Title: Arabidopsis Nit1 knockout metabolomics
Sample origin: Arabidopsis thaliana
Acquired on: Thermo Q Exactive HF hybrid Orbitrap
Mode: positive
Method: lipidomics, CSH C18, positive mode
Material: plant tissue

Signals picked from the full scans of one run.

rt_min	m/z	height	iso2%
3.25	810.5276	1.2e6	-
3.25	1077.5778	9.1e5	-
3.26	214.1018	1.3e6	-
3.26	298.3109	5.2e5	-
3.27	489.3132	2.5e6	-
3.27	365.3239	1.5e6	-
3.27	506.3396	8.0e5	-
3.27	318.3009	6.1e5	-
3.27	571.4727	6.0e5	-
3.27	397.2717	5.3e6	-
3.27	773.5202	4.1e6	13
3.27	267.2685	4.0e6	-
3.27	557.4433	2.1e6	-
3.27	599.4103	2.0e6	-
3.27	660.4606	1.5e6	-
3.27	548.4266	1.3e6	-
3.27	285.2791	1.1e6	-
3.27	970.6106	7.8e5	-
3.27	736.5980	7.8e5	-
3.27	755.5083	7.2e5	-
3.27	754.5013	5.4e5	-
3.27	1078.8201	5.2e5	-
3.27	770.4968	5.1e5	-
3.28	682.4663	2.1e6	-
3.28	757.4654	1.3e6	-
3.28	772.5113	6.3e5	-
3.28	694.4652	6.2e5	-
3.28	249.2578	5.8e5	-
3.29	806.5370	5.1e6	-
3.29	589.4104	1.8e6	-
3.29	776.5084	1.8e6	-
3.29	758.4716	1.1e6	-
3.29	629.4024	8.9e5	-
3.29	140.0683	7.7e5	-
3.29	856.5329	7.6e5	-
3.29	975.5648	5.8e5	-
3.29	736.4925	4.0e6	14
3.29	828.5758	1.7e6	-
3.29	759.4800	1.0e6	-
3.29	744.5190	9.6e5	-
3.29	790.5578	9.5e5	-
3.29	335.2585	8.6e5	-
3.29	627.4627	8.4e5	-
3.29	770.5340	7.8e5	-
3.29	420.2898	6.2e5	-
3.29	900.5967	5.9e5	-
3.29	130.0653	5.1e5	-
3.29	304.2641	4.9e5	-
3.29	412.7759	4.6e5	-
3.30	798.5661	3.3e6	-
3.30	787.4970	2.4e6	-
3.30	358.3086	5.9e5	-
3.30	420.7733	5.4e5	-
3.31	336.3265	5.3e6	-
3.31	567.4204	2.9e6	8
3.31	262.2533	1.3e6	-
3.31	449.2859	7.6e5	-
3.31	609.4524	5.5e5	-
3.32	856.5712	4.0e6	14
3.32	783.4663	1.1e6	-
3.32	419.2951	7.4e5	-
3.32	568.3800	7.0e5	-
3.32	878.5526	4.5e5	-
3.32	441.7969	7.9e5	-
3.32	951.5669	5.3e5	-
3.33	866.5922	6.0e5	-
3.34	628.1957	2.5e6	43
3.34	324.2173	2.6e6	-
3.34	577.4480	2.5e6	-
3.34	882.5869	2.0e6	-
3.34	730.4668	1.1e6	-
3.34	788.5443	8.0e5	-
3.34	843.5237	6.3e5	-
3.34	816.5320	4.7e5	-
3.35	301.1414	3.9e6	2
3.35	826.5242	1.1e6	17
3.35	394.2956	5.2e5	-
3.36	312.3265	1.2e6	-
3.36	413.3418	7.9e5	-
3.37	1007.5563	7.6e5	22
3.37	401.3418	7.3e5	-
3.37	1002.6010	4.7e5	-
3.38	813.5160	3.4e6	-
3.38	785.4821	2.1e6	-
3.38	808.5569	7.0e5	-
3.38	325.2208	5.2e5	-
3.38	420.7734	5.3e5	-
3.39	214.0803	1.3e6	-
3.39	427.7993	6.5e5	-
3.39	686.4766	5.5e5	-
3.39	214.0742	5.3e5	-
3.40	854.5921	3.0e6	15
3.41	814.5601	1.8e6	12
3.41	840.5402	1.7e6	14
3.41	799.5680	1.2e6	-
3.41	765.4562	9.9e5	15
3.41	826.5244	8.0e5	-
3.41	828.5759	5.9e5	-
3.41	760.5013	4.6e5	-
3.41	606.4690	1.9e6	-
3.42	830.5105	1.2e6	-
3.42	214.1017	1.1e6	-
3.42	131.1625	1.1e6	-
3.42	846.5141	9.0e5	14
3.42	851.4697	7.0e5	-
3.42	659.4825	6.9e5	-
3.43	772.5496	3.0e6	10
3.43	434.8067	8.0e5	-
3.43	900.5968	6.9e5	-
3.43	582.4066	5.5e5	-
3.43	678.4942	5.1e5	-
3.44	851.5997	1.8e6	-
3.44	442.8044	1.2e6	-
3.44	730.4672	1.1e6	-
3.44	824.5785	7.9e5	-
3.44	767.5307	5.7e5	-
3.44	784.5581	4.7e6	-
3.44	796.5498	4.5e6	-
3.44	137.8536	4.5e6	-
3.44	459.3624	4.4e6	-
3.44	345.2582	3.3e6	-
3.44	307.2423	3.3e6	-
3.44	137.8570	3.1e6	-
3.44	549.4108	2.8e6	-
3.44	788.5448	2.2e6	-
3.44	429.3159	2.2e6	-
3.44	138.1044	2.1e6	-
3.44	175.1483	1.8e6	-
3.44	587.4674	1.5e6	-
3.44	138.1078	1.4e6	-
3.44	605.4790	1.3e6	-
3.44	471.3626	1.3e6	-
3.44	145.1014	9.4e5	-
3.44	135.1169	9.3e5	-
3.44	128.0622	9.2e5	-
3.44	333.2579	9.1e5	-
3.44	411.3046	8.9e5	-
3.44	133.1013	8.1e5	-
3.44	267.2110	7.1e5	-
3.44	321.2580	7.1e5	-
3.44	193.1589	7.0e5	-
3.44	141.0699	6.9e5	-
3.44	219.1746	6.4e5	-
3.44	247.1668	6.0e5	-
3.44	285.2216	6.0e5	-
3.44	185.1326	6.0e5	-
3.44	349.2529	6.0e5	-
3.44	179.0857	5.9e5	-
3.44	450.3585	5.5e5	-
3.44	615.9568	4.6e5	-
3.45	167.0340	3.0e6	-
3.45	492.4046	2.9e6	-
3.45	627.4780	2.4e6	-
3.45	209.0810	2.1e6	-
3.45	591.9200	2.0e6	-
3.45	261.1488	1.7e6	-
3.45	191.0705	1.7e6	-
3.45	1119.8542	1.4e6	-
3.45	875.6319	1.4e6	-
3.45	121.0286	1.3e6	-
3.45	435.3225	1.2e6	-
3.45	464.3731	1.1e6	-
3.45	877.1368	7.2e5	-
3.45	165.0701	5.6e5	-
3.46	411.7863	1.7e6	-
3.46	770.5339	2.4e6	-
3.46	812.5460	2.2e6	-
3.46	815.5271	1.7e6	-
3.46	794.5348	1.3e6	-
3.46	787.4977	1.2e6	-
3.46	953.5821	9.8e5	-
3.46	834.5276	9.6e5	-
3.46	341.2843	5.5e5	-
3.46	593.4423	5.4e5	-
3.47	724.4917	8.2e5	-
3.47	241.1800	7.5e5	-
3.47	814.5153	7.2e5	-
3.48	458.4208	3.9e6	-
3.48	259.1908	2.4e6	-
3.48	129.0551	7.2e5	-
3.48	472.4365	6.1e5	-
3.49	771.5378	9.3e5	-
3.49	824.5400	6.4e5	-
3.49	354.3371	6.0e5	-
3.49	861.4805	5.0e6	20
3.49	822.5656	4.9e6	27
3.49	850.5961	4.5e6	18
3.49	798.5639	3.6e6	-
3.49	613.4834	2.8e6	18
3.49	635.4902	2.8e6	-
3.49	806.5368	2.5e6	-
3.49	550.4173	2.3e6	-
3.49	424.7942	2.1e6	-
3.49	826.5670	2.0e6	-
3.49	762.5180	1.8e6	-
3.49	348.3265	1.8e6	-
3.49	775.5350	1.8e6	-
3.49	486.4312	1.6e6	-
3.49	754.5026	1.5e6	-
3.49	413.7838	1.4e6	-
